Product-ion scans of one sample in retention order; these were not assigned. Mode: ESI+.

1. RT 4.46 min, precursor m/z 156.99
strong (>30%): 74.938 97.008 106.992 115.964 125.003
medium (5-30%): 78.998 92.948 133.975
weak (<5%): 72.938 110.071 113.964 126.955

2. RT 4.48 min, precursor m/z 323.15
strong (>30%): 292.096 323.147
medium (5-30%): 293.100 304.133 307.120 308.123
weak (<5%): 134.060 239.058 289.109 290.116 305.136

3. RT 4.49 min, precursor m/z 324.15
strong (>30%): 293.100 324.150
medium (5-30%): 292.097 294.103 305.137 308.124
weak (<5%): 134.060 290.114 309.127

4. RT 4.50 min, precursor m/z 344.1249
strong (>30%): 314.079 344.126
medium (5-30%): 121.029 240.233 329.103
weak (<5%): 315.082

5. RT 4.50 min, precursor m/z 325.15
strong (>30%): 294.103 325.153
medium (5-30%): 293.100 295.106 306.140 309.127
weak (<5%): 134.060 291.117 308.121 310.130

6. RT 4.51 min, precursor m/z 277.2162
strong (>30%): 67.055 79.055 81.071 93.070 107.086 121.102 135.117
medium (5-30%): 55.055 69.071 83.086 91.055 95.086 105.070 109.102 111.081 119.086 133.101 147.117 149.133 161.133 163.148 277.217

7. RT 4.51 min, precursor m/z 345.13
strong (>30%): 314.079 315.083 329.102 345.130
medium (5-30%): 121.029 330.106
weak (<5%): 241.236 286.083 301.108 312.063 330.072

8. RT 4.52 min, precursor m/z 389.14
strong (>30%): 212.071 255.089 256.094 268.061 282.077 282.113 283.080 284.092 286.071
medium (5-30%): 213.074 227.094 269.064 271.084 283.116 285.095 287.076 310.108 356.113
weak (<5%): 228.098 239.094 257.100 311.112

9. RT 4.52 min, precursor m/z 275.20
strong (>30%): 67.055 69.071 71.086 81.071 91.055 93.071 95.086 99.081 105.070 107.050 107.086 119.086 131.086 133.102 145.101 147.117 159.117 161.096 163.112 177.128 257.190 275.201

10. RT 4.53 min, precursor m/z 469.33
strong (>30%): 69.071 81.071 95.086 107.086 109.102 119.086 121.102 133.101 135.081 135.117 145.101 147.117 149.133 159.117 161.133 163.148 173.133 175.148 187.148 189.128 189.163 231.175

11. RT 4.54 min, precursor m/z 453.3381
strong (>30%): 81.071 93.071 95.086 105.071 107.086 109.102 119.086 121.102 133.102 135.117 145.102 147.117 159.117 161.133 173.133 175.149 185.133 187.148 189.164 199.148 201.164 215.180

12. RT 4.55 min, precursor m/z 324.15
strong (>30%): 293.100 324.150
medium (5-30%): 292.097 294.103 305.136 308.124 309.127
weak (<5%): 134.060 290.113 307.118

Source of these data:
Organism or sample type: Euphorbiaceae
Instrument: Q-Exactive Plus
Preparation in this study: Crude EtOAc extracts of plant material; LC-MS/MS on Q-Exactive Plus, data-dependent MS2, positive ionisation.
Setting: New Caledonia
Method: Q-Exactive Plus, ddMS2, positive mode
Material: plant crude extract
Extract: ethyl acetate
Dataset: New Caledonian Euphorbiaceae part2
